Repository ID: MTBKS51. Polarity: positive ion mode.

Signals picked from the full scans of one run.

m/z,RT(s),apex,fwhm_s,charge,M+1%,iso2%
260.887,1077,5.4e1,6,-,-,-
139.970,1078,1.7e2,17,-,-,-
159.975,1078,1.7e2,19,-,-,-
480.721,1078,7.4e1,12,-,-,-
406.792,1078,4.7e1,7,1,30,-
481.731,1078,4.8e1,4,-,-,-
363.797,1079,1.5e2,10,-,-,-
259.899,1079,1.1e2,5,-,-,-
247.952,1079,7.7e1,12,-,-,-
289.893,1079,5.2e1,9,-,-,-
114.971,1079,1.3e2,21,-,-,-
184.991,1079,7.8e1,11,-,-,-
276.900,1079,5.8e1,7,-,-,-
271.894,1079,4.5e1,6,-,-,-
361.803,1079,4.4e1,9,-,-,-
145.935,1079,4.2e1,7,-,-,-
117.941,1079,3.9e1,11,-,-,-
275.895,1080,8.4e1,8,-,-,-
140.962,1080,5.5e1,16,-,-,-
509.723,1080,5.1e1,11,-,-,-
244.880,1082,6.1e1,9,-,-,-
125.967,1082,4.1e1,5,-,-,-
115.971,1082,7.2e1,14,-,-,-
254.865,1082,6.7e1,10,-,-,-
318.802,1082,6.5e1,16,-,-,-
156.976,1082,5.8e1,8,-,-,-
271.898,1082,4.8e1,6,-,-,-
285.901,1083,6.8e1,5,-,-,-
276.904,1083,6.2e1,12,-,-,-
300.902,1083,4.9e1,4,-,-,-
126.970,1084,5.3e1,4,-,-,-
115.973,1086,6.5e1,5,-,-,-
408.787,1087,6.7e1,4,-,-,-
143.965,1092,6.0e1,6,-,-,-
139.971,1098,6.7e1,5,-,-,-
114.970,1101,5.0e1,3,-,-,-
117.938,1102,4.0e1,5,-,-,-
145.936,1103,4.8e1,10,-,-,-
114.972,1103,4.2e1,8,-,-,-
142.965,1104,5.9e1,4,-,-,-
